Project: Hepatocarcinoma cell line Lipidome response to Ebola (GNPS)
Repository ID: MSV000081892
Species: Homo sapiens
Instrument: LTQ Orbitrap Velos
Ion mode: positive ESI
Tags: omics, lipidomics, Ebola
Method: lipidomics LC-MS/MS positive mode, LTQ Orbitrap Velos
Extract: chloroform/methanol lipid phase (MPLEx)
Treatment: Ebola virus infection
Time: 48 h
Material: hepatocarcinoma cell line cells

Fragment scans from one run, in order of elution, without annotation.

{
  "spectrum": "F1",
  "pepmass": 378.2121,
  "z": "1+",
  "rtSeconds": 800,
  "peaks": [[95.0088, 10], [97.0865, 31], [99.0427, 71], [101.1015, 32], [111.1380, 42], [113.1370, 41], [115.0997, 50], [123.0987, 31], [125.1508, 11], [141.1098, 19], [142.0763, 20], [157.0977, 28], [231.1898, 13], [248.2310, 36], [318.3482, 17], [343.2811, 13], [360.2950, 100], [361.2007, 62]]
}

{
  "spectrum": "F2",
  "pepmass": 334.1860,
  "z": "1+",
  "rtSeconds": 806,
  "peaks": [[99.1292, 21], [111.0757, 23], [113.1343, 25], [125.1622, 13], [139.0564, 13], [148.9440, 22], [157.1907, 22], [167.1734, 18], [169.1215, 55], [171.1388, 35], [241.2971, 15], [274.3176, 23], [276.3097, 16], [298.3521, 16], [299.2394, 18], [306.2433, 13], [316.2677, 95], [317.3460, 100]]
}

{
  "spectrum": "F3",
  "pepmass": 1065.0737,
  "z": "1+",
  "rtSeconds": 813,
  "peaks": [[537.4298, 9], [573.1852, 100], [601.1300, 74], [604.5095, 10], [619.1841, 12], [700.5411, 8], [723.6773, 8], [899.1738, 10], [935.8283, 9], [936.9354, 8], [1005.6555, 16], [1006.8876, 20], [1021.6948, 8], [1029.3447, 17], [1045.6639, 11], [1046.8552, 27], [1047.5415, 12], [1048.1962, 11]]
}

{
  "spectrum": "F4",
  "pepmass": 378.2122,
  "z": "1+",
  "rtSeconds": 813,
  "peaks": [[95.1044, 17], [97.0712, 43], [98.9999, 40], [101.0633, 23], [111.0490, 14], [113.0155, 36], [115.0379, 34], [123.1301, 18], [137.1002, 15], [141.1219, 18], [151.1356, 11], [155.1880, 14], [157.1253, 28], [231.0875, 11], [248.0841, 40], [318.2785, 13], [360.3208, 100], [361.2767, 53]]
}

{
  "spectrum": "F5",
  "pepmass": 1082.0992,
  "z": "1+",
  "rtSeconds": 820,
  "peaks": [[501.2706, 2], [545.4548, 2], [573.1110, 22], [601.1652, 62], [619.0649, 5], [622.4480, 2], [777.6691, 2], [831.7845, 2], [953.0701, 2], [976.3824, 2], [981.3842, 2], [994.6863, 2], [1063.5524, 6], [1065.0807, 100], [1066.1550, 2]]
}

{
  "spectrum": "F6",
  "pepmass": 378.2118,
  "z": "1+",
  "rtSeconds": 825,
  "peaks": [[97.0700, 46], [101.1216, 27], [111.1270, 29], [113.1275, 61], [115.1352, 50], [123.0950, 37], [125.1368, 18], [137.0807, 19], [141.1297, 19], [142.1249, 17], [155.1108, 14], [157.1780, 35], [231.1112, 17], [248.2398, 36], [318.2112, 21], [343.3809, 13], [360.3141, 100], [361.2884, 63]]
}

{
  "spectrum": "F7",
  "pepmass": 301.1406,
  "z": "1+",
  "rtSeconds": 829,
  "peaks": [[136.9839, 7], [149.0181, 4], [171.1230, 11], [177.1883, 7], [185.2026, 8], [189.1223, 6], [195.0904, 6], [213.2088, 20], [239.2589, 5], [241.2516, 16], [243.1131, 18], [245.2073, 8], [255.2359, 15], [259.2259, 11], [265.1868, 4], [272.9777, 6], [283.1262, 100], [284.1297, 21]]
}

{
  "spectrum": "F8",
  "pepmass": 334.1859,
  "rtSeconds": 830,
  "peaks": [[97.1048, 16], [99.1107, 20], [101.0360, 18], [109.1226, 16], [111.1008, 15], [113.0762, 24], [115.0292, 22], [123.0596, 11], [131.0587, 14], [149.1502, 19], [155.1283, 8], [157.0494, 25], [167.0219, 11], [169.1361, 27], [171.1023, 26], [299.3288, 12], [316.2424, 56], [317.2524, 100]]
}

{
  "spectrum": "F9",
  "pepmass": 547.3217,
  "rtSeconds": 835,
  "peaks": [[217.2517, 8], [285.2923, 32], [303.2140, 9], [309.2181, 8], [311.2944, 83], [313.2688, 94], [339.3227, 8], [417.3179, 23], [459.4343, 14], [471.3968, 9], [487.4256, 20], [489.3997, 15], [501.5344, 9], [511.2154, 13], [512.3712, 10], [528.6691, 15], [529.4554, 100], [530.3795, 55]]
}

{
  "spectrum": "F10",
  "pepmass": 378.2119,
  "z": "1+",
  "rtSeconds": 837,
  "peaks": [[111.0577, 31], [113.0267, 31], [115.1373, 52], [123.1110, 33], [125.0610, 8], [141.1736, 45], [155.1656, 12], [157.0763, 51], [171.1026, 13], [191.1573, 8], [248.1334, 55], [289.3141, 19], [290.2605, 13], [318.2523, 35], [343.3074, 26], [359.3672, 16], [360.2995, 100], [361.2609, 85]]
}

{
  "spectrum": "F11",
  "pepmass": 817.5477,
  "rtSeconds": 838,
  "peaks": [[219.1080, 17], [383.1309, 23], [457.2534, 24], [487.3864, 20], [531.3795, 20], [557.5395, 23], [573.4556, 35], [587.3749, 18], [629.3570, 21], [631.4987, 24], [687.3856, 67], [688.5484, 17], [756.9490, 23], [757.6056, 42], [758.6417, 36], [759.5958, 17], [799.5156, 100], [800.6644, 36]]
}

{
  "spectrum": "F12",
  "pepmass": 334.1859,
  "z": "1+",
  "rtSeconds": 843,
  "peaks": [[97.1363, 43], [99.0957, 12], [109.1205, 20], [111.0773, 19], [113.1219, 19], [115.0649, 18], [149.1544, 11], [157.1089, 16], [167.1479, 18], [169.1417, 37], [171.1523, 41], [204.1811, 11], [215.1683, 14], [274.2561, 19], [298.1759, 13], [299.1412, 19], [316.3088, 100], [317.2195, 87]]
}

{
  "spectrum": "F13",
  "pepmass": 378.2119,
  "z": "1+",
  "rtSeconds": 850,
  "peaks": [[85.0496, 17], [99.0847, 83], [101.1006, 37], [113.0253, 59], [115.0816, 49], [123.1406, 35], [125.0619, 21], [141.1088, 33], [142.1549, 16], [155.1613, 16], [157.1581, 26], [159.0453, 14], [231.2706, 19], [248.1239, 78], [318.2581, 28], [343.2559, 21], [360.3241, 100], [361.2523, 80]]
}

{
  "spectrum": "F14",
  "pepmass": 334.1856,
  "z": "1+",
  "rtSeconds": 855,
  "peaks": [[97.1031, 26], [99.1381, 19], [101.0683, 44], [111.1321, 22], [115.1147, 19], [123.1493, 16], [131.1192, 12], [149.1373, 27], [167.1385, 25], [169.0608, 39], [171.1709, 41], [187.0807, 13], [192.0761, 13], [204.1529, 11], [215.1023, 10], [298.0169, 12], [316.2003, 100], [317.2382, 93]]
}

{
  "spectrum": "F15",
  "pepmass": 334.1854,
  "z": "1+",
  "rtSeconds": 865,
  "peaks": [[99.1108, 20], [101.1207, 33], [111.0482, 24], [112.8916, 18], [115.1058, 23], [123.1405, 13], [131.0754, 10], [149.1256, 17], [157.1120, 18], [167.1932, 13], [169.1735, 29], [171.1685, 44], [177.2279, 9], [215.2056, 23], [274.2892, 16], [299.2497, 10], [316.2365, 80], [317.1943, 100]]
}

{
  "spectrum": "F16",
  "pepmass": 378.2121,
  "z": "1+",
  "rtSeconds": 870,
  "peaks": [[97.0429, 32], [99.1132, 36], [101.0353, 23], [113.0414, 47], [115.1411, 42], [123.0969, 31], [142.0977, 20], [157.1760, 33], [179.1425, 11], [185.2146, 11], [231.2196, 10], [248.2264, 28], [272.8987, 12], [318.1397, 25], [331.3185, 10], [343.3016, 19], [360.3099, 100], [361.2974, 65]]
}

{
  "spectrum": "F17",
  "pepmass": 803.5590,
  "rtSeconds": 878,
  "peaks": [[184.0733, 18], [219.1748, 100], [220.1781, 80], [221.1804, 16], [277.9326, 3], [296.3458, 4], [320.1019, 3], [338.3301, 3], [363.3250, 3], [369.4398, 3], [462.6827, 3], [465.4411, 4], [587.9530, 4], [707.8403, 3], [707.9637, 3], [716.4386, 8], [752.4746, 4], [755.1354, 3]]
}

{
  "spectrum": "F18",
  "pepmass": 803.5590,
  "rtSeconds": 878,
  "peaks": [[203.0860, 6], [204.1533, 5], [219.1327, 100], [220.1323, 83], [221.1237, 19], [561.2977, 3], [562.2650, 3], [673.2070, 2], [715.4904, 3], [716.4628, 3], [729.5523, 7], [730.4722, 10], [784.9645, 11], [785.8985, 21], [786.5375, 44]]
}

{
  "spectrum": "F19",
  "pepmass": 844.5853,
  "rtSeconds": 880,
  "peaks": [[264.2937, 49], [483.2803, 25], [497.3510, 27], [502.5967, 100], [520.4667, 32], [521.0896, 23], [584.4512, 34], [613.6710, 23], [645.5936, 36], [684.5194, 26], [714.5212, 39], [724.5649, 39], [743.2137, 39], [784.7046, 53], [785.6484, 88], [786.9774, 24], [826.6741, 94], [827.3790, 26]]
}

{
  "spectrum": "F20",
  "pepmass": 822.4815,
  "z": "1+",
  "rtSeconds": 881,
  "peaks": [[184.1148, 6], [386.1991, 14], [462.2537, 4], [483.4023, 4], [518.4368, 6], [523.5259, 5], [549.4999, 9], [604.4081, 100], [624.2688, 4], [637.6302, 7], [692.5081, 7], [735.4054, 5], [762.0386, 5], [762.6834, 13], [763.5243, 17], [766.6176, 10], [803.5326, 4], [804.6880, 15]]
}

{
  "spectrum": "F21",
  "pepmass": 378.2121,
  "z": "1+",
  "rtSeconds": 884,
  "peaks": [[97.1059, 37], [99.0342, 66], [101.1152, 31], [111.0678, 32], [113.0863, 43], [123.1270, 24], [141.1530, 38], [155.0682, 21], [157.0756, 30], [159.1920, 18], [231.1857, 11], [248.1934, 42], [318.1126, 24], [343.1858, 17], [359.3686, 20], [360.2978, 100], [361.2513, 67], [369.4032, 13]]
}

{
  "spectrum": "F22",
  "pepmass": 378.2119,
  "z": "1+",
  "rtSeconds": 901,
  "peaks": [[99.1223, 72], [101.1082, 25], [111.0979, 58], [113.1526, 43], [115.1469, 50], [123.1511, 45], [141.1455, 59], [145.1118, 13], [155.1750, 23], [156.9987, 43], [159.1260, 16], [248.2544, 47], [311.3445, 19], [315.3638, 20], [318.1558, 31], [343.3105, 31], [360.4368, 100], [361.2793, 53]]
}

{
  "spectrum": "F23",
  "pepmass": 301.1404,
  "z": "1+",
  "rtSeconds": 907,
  "peaks": [[166.1411, 9], [179.0193, 8], [191.1986, 13], [195.1865, 9], [211.1342, 8], [213.1555, 20], [223.2540, 8], [239.1674, 9], [240.2807, 56], [241.2174, 22], [243.2618, 12], [245.1359, 20], [253.1835, 9], [255.2234, 18], [270.9535, 10], [273.2041, 14], [283.2302, 100], [284.0956, 47]]
}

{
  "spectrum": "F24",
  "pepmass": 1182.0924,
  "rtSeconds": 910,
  "peaks": [[451.6770, 9], [539.3157, 12], [565.0391, 7], [573.1747, 47], [673.2795, 20], [711.3842, 9], [719.1356, 23], [853.3685, 9], [894.7726, 7], [925.4575, 11], [952.2927, 9], [1051.8171, 18], [1062.0542, 9], [1122.5088, 13], [1132.0485, 10], [1153.6724, 7], [1163.8262, 20], [1165.1489, 100]]
}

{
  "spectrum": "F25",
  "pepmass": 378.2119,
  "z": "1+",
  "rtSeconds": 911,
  "peaks": [[85.0618, 19], [99.0412, 46], [101.1143, 24], [111.1492, 22], [113.1046, 41], [141.1219, 21], [142.0692, 16], [155.1149, 12], [157.1944, 39], [181.1201, 16], [230.8722, 20], [248.0792, 42], [290.3011, 16], [318.3750, 16], [327.3251, 12], [343.2800, 22], [360.2316, 100], [361.1971, 58]]
}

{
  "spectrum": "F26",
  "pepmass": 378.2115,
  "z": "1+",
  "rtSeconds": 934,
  "peaks": [[97.0769, 27], [99.0328, 47], [101.0905, 30], [109.0943, 11], [111.1363, 24], [113.1049, 35], [115.0505, 60], [123.0934, 40], [131.1223, 19], [141.0816, 37], [157.1501, 40], [231.1647, 27], [248.0587, 57], [318.1999, 22], [343.2139, 15], [359.3809, 17], [360.2266, 100], [361.2547, 69]]
}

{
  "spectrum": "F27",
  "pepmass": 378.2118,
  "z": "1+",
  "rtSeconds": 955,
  "peaks": [[99.1095, 83], [109.1503, 16], [111.1016, 39], [113.0829, 39], [115.1330, 55], [131.1559, 13], [137.1648, 15], [141.1404, 45], [156.8946, 40], [248.2036, 57], [318.3004, 29], [342.3602, 21], [343.3032, 17], [350.2137, 16], [359.3917, 33], [360.3216, 100], [361.3318, 88], [369.3472, 14]]
}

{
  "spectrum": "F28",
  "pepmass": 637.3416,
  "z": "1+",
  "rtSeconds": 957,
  "peaks": [[243.0187, 1], [255.0788, 2], [281.1306, 4], [293.1307, 1], [297.1259, 1], [311.1414, 9], [315.1360, 1], [337.1931, 5], [353.1881, 1], [367.2040, 15], [375.1127, 6], [385.2141, 4], [417.1593, 1], [431.1751, 38], [449.1316, 5], [525.1784, 2], [581.2410, 7], [637.3466, 100]]
}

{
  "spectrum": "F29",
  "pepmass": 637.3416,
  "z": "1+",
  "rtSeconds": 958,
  "peaks": [[281.1621, 3], [297.1263, 3], [311.1847, 4], [319.1794, 2], [337.2321, 4], [353.2312, 5], [367.2443, 12], [375.1736, 40], [385.2629, 4], [417.3329, 4], [431.2459, 100], [449.1913, 4], [581.3282, 25], [619.4922, 2]]
}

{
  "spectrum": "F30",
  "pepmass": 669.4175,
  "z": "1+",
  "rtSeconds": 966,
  "peaks": [[308.2025, 62], [309.2290, 32], [311.3106, 17], [361.4285, 16], [362.3189, 21], [367.2656, 15], [469.4150, 16], [479.0163, 18], [481.3482, 16], [539.4365, 49], [571.5441, 57], [581.3956, 28], [609.2930, 25], [611.4446, 100], [623.4991, 16], [634.4265, 16], [651.5484, 67], [652.5366, 21]]
}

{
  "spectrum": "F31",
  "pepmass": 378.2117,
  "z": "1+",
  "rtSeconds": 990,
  "peaks": [[95.1250, 11], [97.0954, 19], [99.1077, 42], [101.0512, 14], [111.1103, 16], [113.1204, 27], [115.0963, 38], [123.0134, 23], [141.1677, 19], [157.0684, 24], [171.1228, 11], [181.1591, 9], [231.2077, 12], [248.2011, 24], [318.2569, 9], [343.1829, 11], [360.2865, 100], [361.2008, 41]]
}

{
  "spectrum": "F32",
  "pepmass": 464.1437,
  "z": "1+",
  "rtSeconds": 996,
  "peaks": [[128.8567, 5], [149.0453, 21], [151.0434, 8], [189.8017, 6], [227.7371, 5], [241.0574, 6], [286.9406, 5], [292.6962, 6], [308.6816, 6], [313.6654, 6], [341.0203, 13], [342.0183, 14], [343.0159, 96], [359.0294, 14], [359.1352, 7], [360.0292, 11], [361.0267, 100], [431.0854, 35]]
}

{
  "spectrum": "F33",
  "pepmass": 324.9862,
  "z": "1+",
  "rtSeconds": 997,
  "peaks": [[111.0283, 12], [123.0433, 19], [175.1696, 7], [193.1381, 10], [211.2571, 8], [225.2588, 9], [237.1480, 19], [247.1833, 12], [251.1733, 17], [265.2031, 24], [266.2053, 7], [267.2191, 33], [269.0635, 7], [279.2554, 30], [288.3354, 6], [289.2931, 25], [305.9904, 22], [307.2263, 100]]
}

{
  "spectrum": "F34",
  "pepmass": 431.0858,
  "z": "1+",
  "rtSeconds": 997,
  "peaks": [[341.0445, 22], [342.0578, 37], [342.9960, 100], [358.9890, 4], [360.0291, 8], [361.0089, 21]]
}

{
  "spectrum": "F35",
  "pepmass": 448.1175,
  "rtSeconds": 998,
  "peaks": [[114.0706, 6], [135.1203, 7], [149.0447, 24], [150.0443, 12], [151.0423, 12], [170.8917, 7], [173.1554, 6], [184.1300, 6], [284.8418, 6], [340.9966, 11], [342.0207, 16], [343.0157, 42], [344.0154, 95], [360.0292, 12], [361.0261, 41], [362.0267, 100], [432.0887, 23], [442.9647, 7]]
}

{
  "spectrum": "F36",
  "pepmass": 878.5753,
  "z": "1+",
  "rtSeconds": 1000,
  "peaks": [[184.0737, 9], [578.6323, 10], [579.7098, 12], [624.2773, 16], [634.4989, 9], [695.6544, 12], [702.5363, 8], [748.5128, 11], [780.7150, 9], [791.6035, 47], [805.1155, 16], [818.6235, 28], [819.5959, 100], [820.6407, 19], [834.4275, 11], [843.6293, 11], [860.7068, 44], [861.7570, 37]]
}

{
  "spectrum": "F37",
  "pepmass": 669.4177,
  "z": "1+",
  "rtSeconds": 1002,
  "peaks": [[96.1320, 5], [111.0818, 5], [120.9664, 10], [233.8741, 6], [250.0359, 6], [259.3009, 6], [499.2409, 100], [500.2441, 20], [549.4874, 30], [555.3041, 72], [556.3070, 21], [571.4729, 18], [611.3641, 28]]
}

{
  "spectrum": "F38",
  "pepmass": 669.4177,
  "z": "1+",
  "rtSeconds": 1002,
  "peaks": [[283.2718, 6], [295.1848, 5], [425.2873, 5], [455.3778, 6], [539.4083, 13], [544.5972, 6], [545.5941, 6], [549.6191, 11], [569.6946, 4], [571.4795, 100], [581.3776, 6], [593.5052, 6], [595.2042, 5], [609.3757, 8], [611.3120, 95], [616.7513, 5], [651.4551, 24], [652.4119, 8]]
}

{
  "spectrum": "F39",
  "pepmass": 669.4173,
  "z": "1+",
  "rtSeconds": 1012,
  "peaks": [[283.3163, 6], [309.2679, 7], [311.3501, 12], [382.2574, 6], [435.5151, 6], [439.2808, 7], [539.3889, 17], [543.6150, 7], [544.6161, 31], [545.5070, 65], [549.6382, 9], [571.6201, 100], [575.5278, 14], [581.4637, 8], [595.2795, 6], [609.5497, 12], [611.5097, 65], [651.4532, 34]]
}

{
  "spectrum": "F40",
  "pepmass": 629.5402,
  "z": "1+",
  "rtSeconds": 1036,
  "peaks": [[203.1974, 4], [204.1927, 2], [269.2743, 6], [270.2851, 7], [341.3508, 89], [342.3190, 100], [343.2919, 18], [344.3140, 2], [396.4608, 2]]
}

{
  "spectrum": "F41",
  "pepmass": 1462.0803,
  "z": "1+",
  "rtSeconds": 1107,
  "peaks": [[703.5900, 2], [704.6342, 5], [705.7848, 5], [706.5746, 80], [720.6744, 11], [756.5928, 100], [757.6454, 6], [758.6008, 5], [770.5768, 14], [889.6458, 5], [939.6353, 9], [940.6821, 7], [941.6874, 8], [942.7699, 2], [1403.0378, 4]]
}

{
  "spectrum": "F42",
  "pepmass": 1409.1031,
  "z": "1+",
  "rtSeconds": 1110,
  "peaks": [[703.6636, 58], [704.6560, 23], [705.8776, 8], [706.6154, 66], [707.5806, 22], [717.6217, 3], [720.5945, 8], [721.6059, 3], [886.6711, 3], [887.8521, 4], [889.6335, 100], [890.6140, 37]]
}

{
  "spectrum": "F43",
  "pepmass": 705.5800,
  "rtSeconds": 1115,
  "peaks": [[184.0734, 100], [185.0770, 25], [186.0777, 11]]
}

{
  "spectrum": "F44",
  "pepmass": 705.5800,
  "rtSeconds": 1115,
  "peaks": [[184.0824, 100], [185.0741, 29], [186.1118, 11], [686.7396, 3], [687.7438, 15]]
}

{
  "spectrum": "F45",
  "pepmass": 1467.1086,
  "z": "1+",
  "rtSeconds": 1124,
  "peaks": [[732.6305, 49], [733.6246, 100], [734.5926, 77], [735.5831, 23], [746.6112, 7], [747.6421, 14], [748.6616, 13], [749.6270, 3], [916.6857, 5], [917.6729, 5], [1407.2018, 3], [1408.1188, 4]]
}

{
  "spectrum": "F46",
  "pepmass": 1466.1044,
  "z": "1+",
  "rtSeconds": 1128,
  "peaks": [[732.6567, 68], [733.6838, 100], [734.6653, 41], [746.7042, 11], [747.7227, 15], [748.6713, 5], [915.8490, 4], [916.7716, 6], [917.7676, 4], [1406.2035, 2], [1407.1697, 5]]
}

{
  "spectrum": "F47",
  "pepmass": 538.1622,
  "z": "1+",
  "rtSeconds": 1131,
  "peaks": [[147.0658, 16], [149.0451, 83], [151.0418, 23], [221.0849, 17], [223.0655, 14], [281.0515, 89], [282.0517, 43], [283.0486, 100], [299.0621, 72], [300.0624, 34], [301.0593, 85], [328.9637, 15], [343.0157, 20], [346.9742, 27], [361.0267, 17], [415.0373, 14], [416.0370, 16], [417.0357, 95]]
}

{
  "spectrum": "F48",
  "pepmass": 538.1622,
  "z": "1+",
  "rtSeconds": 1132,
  "peaks": [[281.0678, 8], [282.0724, 3], [283.0324, 11], [298.9789, 3], [301.0290, 3], [504.2786, 4], [505.1443, 39], [520.2798, 7], [521.1426, 100], [521.7795, 3]]
}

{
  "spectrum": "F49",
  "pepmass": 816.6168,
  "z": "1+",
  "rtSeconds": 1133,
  "peaks": [[629.6819, 14], [630.7734, 21], [631.6704, 100], [632.2978, 3], [758.6982, 5]]
}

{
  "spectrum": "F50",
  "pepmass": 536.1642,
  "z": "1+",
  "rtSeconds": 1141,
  "peaks": [[147.0658, 11], [149.0450, 56], [167.0555, 9], [221.0845, 15], [223.0638, 12], [225.0435, 4], [239.0953, 6], [281.0514, 100], [299.0620, 85], [326.9661, 12], [341.0183, 16], [344.9769, 21], [355.0698, 3], [359.0290, 14], [415.0372, 55], [503.1087, 3]]
}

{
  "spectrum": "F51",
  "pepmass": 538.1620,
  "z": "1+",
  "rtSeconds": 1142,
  "peaks": [[147.0660, 21], [149.0449, 100], [151.0417, 28], [167.0554, 17], [221.0844, 13], [281.0513, 93], [282.0513, 38], [283.0485, 99], [299.0620, 78], [300.0620, 35], [301.0593, 81], [328.9643, 20], [343.0158, 17], [344.9765, 15], [345.9775, 12], [346.9743, 38], [361.0272, 14], [417.0352, 66]]
}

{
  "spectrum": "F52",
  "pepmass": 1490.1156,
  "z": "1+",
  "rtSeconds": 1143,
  "peaks": [[732.6307, 89], [733.6007, 58], [746.6327, 14], [747.6409, 9], [758.6422, 100], [759.6089, 70], [772.6470, 16], [773.6726, 10], [915.6810, 5], [916.6675, 5], [941.7252, 5], [942.7273, 5], [1431.1807, 3], [1432.1304, 7]]
}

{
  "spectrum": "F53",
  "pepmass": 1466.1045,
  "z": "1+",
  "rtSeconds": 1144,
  "peaks": [[732.6485, 75], [733.6141, 100], [734.5831, 32], [746.5872, 11], [747.6108, 16], [748.6272, 5], [915.6667, 4], [916.6713, 6], [917.6575, 3], [1406.1066, 2], [1407.1747, 3]]
}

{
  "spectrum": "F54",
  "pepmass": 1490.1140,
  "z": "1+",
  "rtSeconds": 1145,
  "peaks": [[732.5913, 90], [746.6221, 15], [758.5984, 100], [772.6287, 15], [915.6362, 6], [941.7418, 6], [1431.0574, 5]]
}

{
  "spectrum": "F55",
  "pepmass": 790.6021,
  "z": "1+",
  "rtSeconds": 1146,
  "peaks": [[605.6143, 39], [649.5939, 100], [732.6287, 15]]
}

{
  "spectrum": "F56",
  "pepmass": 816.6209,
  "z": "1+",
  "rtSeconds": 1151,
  "peaks": [[629.6619, 10], [630.6529, 17], [631.6561, 100], [675.7219, 12], [758.6752, 19]]
}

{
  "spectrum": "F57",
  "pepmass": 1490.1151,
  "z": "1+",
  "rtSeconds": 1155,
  "peaks": [[732.6698, 92], [733.6698, 55], [746.6854, 15], [747.6854, 9], [758.6912, 100], [759.6642, 66], [772.6908, 15], [773.7998, 10], [915.8033, 6], [916.8835, 3], [941.7822, 6], [942.7476, 4], [1432.2333, 6]]
}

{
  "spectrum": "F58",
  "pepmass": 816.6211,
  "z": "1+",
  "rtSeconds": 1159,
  "peaks": [[629.7435, 5], [630.7069, 5], [631.6762, 46], [675.5560, 11], [758.6803, 100]]
}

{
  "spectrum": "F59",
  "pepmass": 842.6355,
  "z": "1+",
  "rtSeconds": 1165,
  "peaks": [[655.6246, 4], [656.7909, 5], [657.6673, 35], [659.5918, 4], [779.6290, 3], [783.7988, 13], [784.7054, 100], [825.6647, 3]]
}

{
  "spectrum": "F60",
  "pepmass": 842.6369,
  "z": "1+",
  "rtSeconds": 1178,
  "peaks": [[655.6315, 9], [656.6600, 14], [657.6414, 100], [659.6395, 2], [696.6438, 3], [701.5723, 2], [783.5577, 11], [784.7325, 19]]
}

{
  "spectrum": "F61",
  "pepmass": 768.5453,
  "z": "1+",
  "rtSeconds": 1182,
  "peaks": [[95.0854, 5], [97.1010, 2], [109.1013, 3], [121.1012, 3], [135.1172, 3], [146.9820, 100], [184.0736, 12], [339.2894, 7], [340.2931, 10], [341.2958, 5], [453.2378, 3], [563.5044, 54], [585.4857, 75], [626.5228, 3], [627.5269, 16], [709.4794, 20], [768.5529, 6]]
}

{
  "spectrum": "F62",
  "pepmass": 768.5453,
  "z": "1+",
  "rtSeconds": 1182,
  "peaks": [[585.5180, 17], [625.7418, 8], [626.6094, 39], [627.5428, 56], [709.5006, 100]]
}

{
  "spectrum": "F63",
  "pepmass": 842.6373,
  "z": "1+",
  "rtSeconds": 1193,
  "peaks": [[655.8669, 5], [656.7338, 5], [657.6709, 100], [701.6111, 21], [782.7341, 2], [783.5932, 3], [784.7087, 43]]
}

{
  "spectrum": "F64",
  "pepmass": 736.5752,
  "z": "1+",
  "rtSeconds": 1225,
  "peaks": [[125.0000, 3], [184.0737, 100], [185.0771, 25], [186.0779, 10]]
}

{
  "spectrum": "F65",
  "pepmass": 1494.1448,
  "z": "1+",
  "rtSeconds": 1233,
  "peaks": [[734.6304, 91], [748.6609, 14], [760.6602, 100], [774.6720, 16], [917.6958, 5], [943.6979, 6], [1435.1471, 6]]
}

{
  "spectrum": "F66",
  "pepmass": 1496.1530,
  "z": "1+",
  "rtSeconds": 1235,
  "peaks": [[734.6347, 67], [735.6156, 85], [736.6198, 28], [748.6289, 9], [749.6391, 14], [750.6301, 5], [760.6378, 68], [761.6364, 100], [762.6157, 38], [774.6566, 10], [775.7217, 14], [776.6949, 6], [918.7620, 6], [943.7538, 4], [944.7284, 6], [945.7646, 4], [1436.0492, 4], [1437.1514, 7]]
}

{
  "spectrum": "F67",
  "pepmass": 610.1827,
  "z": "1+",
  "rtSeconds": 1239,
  "peaks": [[147.0659, 3], [149.0451, 15], [167.0557, 2], [221.0847, 30], [225.0434, 2], [239.0954, 11], [266.9994, 9], [281.0516, 18], [285.0100, 24], [299.0623, 16], [326.9662, 2], [344.9772, 4], [355.0706, 100], [400.9853, 14], [415.0373, 11], [418.9957, 5], [489.0565, 2]]
}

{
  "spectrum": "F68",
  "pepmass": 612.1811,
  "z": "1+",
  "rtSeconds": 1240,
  "peaks": [[149.0450, 29], [221.0845, 43], [222.0851, 13], [223.0810, 15], [239.0952, 13], [266.9987, 11], [281.0514, 20], [283.0485, 14], [285.0100, 32], [286.0099, 15], [287.0069, 19], [299.0618, 19], [301.0591, 13], [355.0704, 68], [356.0709, 53], [357.0677, 100], [402.9827, 22], [417.0357, 11]]
}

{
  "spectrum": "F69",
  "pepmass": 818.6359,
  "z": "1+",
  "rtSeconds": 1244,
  "peaks": [[184.1097, 10], [504.3937, 2], [633.7365, 13], [677.6019, 67], [760.6454, 100], [775.5913, 3]]
}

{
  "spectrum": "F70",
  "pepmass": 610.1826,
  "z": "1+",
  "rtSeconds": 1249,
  "peaks": [[147.0659, 3], [149.0450, 15], [167.0554, 3], [221.0845, 29], [225.0435, 2], [239.0950, 11], [266.9989, 9], [281.0513, 17], [285.0098, 25], [299.0620, 15], [344.9772, 4], [355.0703, 100], [400.9848, 15], [415.0372, 10], [418.9953, 5], [489.0558, 2]]
}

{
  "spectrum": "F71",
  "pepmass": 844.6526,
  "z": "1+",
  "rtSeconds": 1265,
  "peaks": [[659.6463, 63], [703.6445, 100], [785.7122, 2], [786.7049, 23]]
}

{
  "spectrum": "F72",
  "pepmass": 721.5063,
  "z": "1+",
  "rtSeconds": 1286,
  "peaks": [[184.1123, 54], [185.0553, 23], [186.0758, 24], [255.1915, 5], [283.2379, 7], [405.3243, 5], [481.4296, 5], [533.4905, 9], [578.5486, 38], [579.6337, 30], [580.5823, 100], [591.4749, 7], [596.6144, 24], [597.6230, 15], [609.6678, 6], [647.6337, 7], [661.5652, 12], [663.5006, 7]]
}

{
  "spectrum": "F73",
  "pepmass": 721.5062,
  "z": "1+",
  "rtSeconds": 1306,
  "peaks": [[184.0086, 100], [185.0009, 9], [591.3381, 3], [661.5490, 4], [663.5387, 3], [702.6434, 3], [703.5658, 5], [704.6896, 2]]
}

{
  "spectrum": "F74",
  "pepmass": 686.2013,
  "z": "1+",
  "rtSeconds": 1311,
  "peaks": [[149.0452, 67], [221.0849, 71], [223.0800, 24], [225.0436, 53], [239.0954, 25], [281.0517, 24], [285.0102, 32], [341.0184, 97], [342.0187, 59], [343.0164, 100], [355.0709, 59], [356.0714, 37], [357.0685, 66], [359.0292, 91], [360.0297, 52], [361.0269, 93], [429.0892, 23], [431.0879, 44]]
}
